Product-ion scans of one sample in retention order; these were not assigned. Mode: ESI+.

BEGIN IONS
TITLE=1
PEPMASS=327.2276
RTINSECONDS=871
91.080 109
124.025 120
124.085 84
147.075 79
153.099 148
158.968 97
159.963 82
160.960 86
184.981 92
190.899 111
193.080 79
201.010 94
207.163 96
210.875 82
212.877 90
214.078 111
230.883 120
230.907 81
235.918 109
236.899 79
242.002 97
242.088 122
242.113 86
243.882 109
247.018 120
251.906 118
253.192 116
256.253 129
267.111 101
274.040 88
280.151 84
284.291 94
291.099 131
307.260 81
325.208 103
327.226 999
END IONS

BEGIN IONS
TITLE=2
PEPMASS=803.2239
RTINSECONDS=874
102.091 113
117.090 202
140.077 111
226.967 145
273.175 187
291.231 100
329.238 91
351.229 111
379.734 97
380.235 264
389.246 87
409.259 195
429.280 145
438.290 195
438.798 116
439.304 108
447.289 92
466.324 89
467.833 103
496.318 205
496.344 119
496.823 164
524.834 87
525.856 173
548.115 106
554.335 102
574.815 91
583.439 116
591.379 100
603.422 211
612.916 91
679.456 111
759.043 103
787.553 111
795.547 154
803.216 999
END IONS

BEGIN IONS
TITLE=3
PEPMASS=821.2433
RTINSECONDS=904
157.119 664
160.138 406
177.123 406
206.134 477
244.152 393
313.194 535
351.723 612
371.243 490
400.267 393
409.766 696
438.288 561
438.783 419
467.303 554
491.114 412
495.307 619
496.329 406
497.323 387
505.330 419
505.481 412
525.356 664
525.861 696
545.884 445
554.368 477
555.378 786
563.362 406
574.901 406
583.392 999
612.903 387
613.022 400
622.413 483
670.981 432
785.123 412
818.430 393
819.267 419
END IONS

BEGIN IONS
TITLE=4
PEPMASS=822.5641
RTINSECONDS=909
157.102 138
186.115 146
215.141 84
228.809 72
247.828 98
313.202 85
342.211 77
350.223 80
351.209 130
371.257 69
380.235 110
389.252 117
409.263 75
437.295 87
438.277 198
438.318 88
439.276 75
467.303 137
467.808 102
525.345 134
525.360 186
525.850 204
526.353 112
546.363 87
554.386 151
556.398 80
563.361 74
582.879 70
584.413 112
612.420 77
661.981 78
719.519 76
728.499 72
807.397 81
822.564 999
END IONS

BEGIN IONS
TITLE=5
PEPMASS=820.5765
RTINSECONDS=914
90.892 811
117.088 982
157.109 475
175.133 540
197.100 516
231.164 491
233.173 516
244.160 565
321.697 500
350.721 491
351.227 540
379.734 712
380.228 679
394.932 573
409.255 606
409.297 540
438.283 901
438.787 524
447.302 745
466.807 516
467.308 999
467.806 524
468.300 852
496.331 606
496.823 500
497.344 524
517.429 631
526.855 614
554.440 516
582.374 581
584.400 475
640.454 491
737.516 672
793.556 549
807.453 557
814.319 508
END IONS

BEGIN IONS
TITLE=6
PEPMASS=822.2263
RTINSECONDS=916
117.085 87
137.101 78
175.127 91
186.123 159
233.172 76
244.169 101
247.824 95
248.163 104
343.945 99
351.719 89
389.258 112
409.770 94
410.264 89
438.286 114
438.787 114
439.283 76
439.317 82
447.284 94
468.319 73
495.307 81
496.345 83
524.343 77
524.853 76
525.342 77
525.375 170
553.362 96
554.878 82
583.394 111
584.390 73
662.267 116
690.478 102
699.504 166
773.520 111
778.032 82
803.554 79
822.227 999
END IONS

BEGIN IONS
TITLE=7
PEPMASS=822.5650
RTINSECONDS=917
157.101 94
175.128 168
177.120 98
186.114 106
233.178 190
244.157 98
302.218 101
313.201 124
331.212 98
380.238 167
409.259 95
438.272 143
438.784 103
439.289 187
452.931 103
467.802 109
503.306 101
505.457 122
554.352 109
555.895 130
563.364 101
582.870 163
584.400 108
584.898 120
625.674 101
641.937 114
642.425 101
661.437 101
679.441 100
690.469 95
699.472 162
757.510 159
757.997 95
783.569 97
821.065 109
822.569 999
END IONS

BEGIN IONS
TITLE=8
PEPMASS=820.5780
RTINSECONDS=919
177.112 238
186.118 252
215.141 444
233.184 418
267.182 238
306.191 256
313.199 343
332.221 263
350.218 256
351.220 447
371.227 234
380.745 346
409.247 350
409.859 292
431.279 234
438.774 472
466.306 238
467.301 999
467.820 400
468.320 256
469.304 281
496.327 335
496.835 353
516.358 281
525.355 476
525.869 472
526.356 317
554.381 512
583.395 375
583.899 393
632.904 231
737.505 328
795.541 404
796.599 238
806.836 242
816.662 260
END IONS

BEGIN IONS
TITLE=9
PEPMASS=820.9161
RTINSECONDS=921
157.112 625
175.134 466
248.166 460
267.179 441
273.190 429
302.209 392
305.864 564
313.201 417
321.191 509
342.220 386
380.750 466
380.870 392
409.401 405
409.770 490
437.282 405
439.283 386
447.303 539
467.331 839
496.330 999
496.849 392
514.345 386
523.201 386
525.357 515
526.332 405
554.379 576
555.363 405
583.641 398
584.885 588
612.404 411
641.918 539
679.468 454
691.061 417
737.500 558
792.811 441
795.523 545
812.414 527
END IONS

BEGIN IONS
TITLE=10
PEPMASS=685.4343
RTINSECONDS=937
163.030 63
200.985 52
335.968 62
363.273 40
411.214 75
445.922 67
489.223 44
526.067 60
584.027 63
590.965 49
609.406 49
627.807 48
682.416 48
683.273 50
683.392 46
683.413 84
683.451 55
685.442 999
END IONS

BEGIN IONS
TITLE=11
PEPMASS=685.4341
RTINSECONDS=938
160.046 51
171.052 83
172.112 47
194.997 85
203.064 60
282.162 89
305.174 55
326.081 41
328.281 36
373.259 72
387.131 40
448.418 83
455.853 46
469.289 75
481.699 41
481.755 85
485.423 43
504.580 79
505.339 41
515.380 78
556.414 45
600.450 50
608.930 46
620.378 61
637.130 56
642.515 38
676.892 60
683.299 43
683.423 84
683.528 60
685.433 999
END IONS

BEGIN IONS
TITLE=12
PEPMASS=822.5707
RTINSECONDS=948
158.964 112
186.126 161
206.129 138
244.162 118
320.818 122
322.190 120
331.194 118
332.222 191
351.223 132
371.248 124
380.256 161
389.241 114
409.766 155
438.264 142
438.296 118
438.781 138
467.301 205
467.800 118
487.821 140
496.326 140
497.323 122
525.350 114
553.851 136
554.372 122
554.998 132
583.867 132
584.402 120
612.423 124
662.939 146
679.502 169
776.904 128
784.340 120
795.550 171
817.506 134
818.496 132
822.562 999
END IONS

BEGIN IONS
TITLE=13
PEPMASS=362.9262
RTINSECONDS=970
79.921 85
90.976 211
95.022 76
119.086 69
123.091 80
140.976 70
158.964 999
159.962 128
166.125 83
167.998 70
193.023 76
195.119 96
202.959 95
207.006 89
208.114 74
210.008 74
213.006 66
226.118 102
226.950 595
227.964 101
228.020 66
237.107 69
255.205 86
261.052 70
268.067 77
270.018 82
279.058 99
281.037 77
284.916 66
292.043 90
297.058 67
308.907 93
324.352 82
333.197 67
361.140 92
361.184 67
END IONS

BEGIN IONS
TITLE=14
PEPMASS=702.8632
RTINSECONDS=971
158.962 253
226.950 999
227.956 76
294.938 98
362.923 136
430.915 59
END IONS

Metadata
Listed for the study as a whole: Homo sapiens, Rattus norvegicus
Instrument: maXis
Preparation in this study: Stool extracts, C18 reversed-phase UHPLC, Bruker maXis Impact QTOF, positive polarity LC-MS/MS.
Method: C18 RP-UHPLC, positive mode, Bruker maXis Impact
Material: stool
Title: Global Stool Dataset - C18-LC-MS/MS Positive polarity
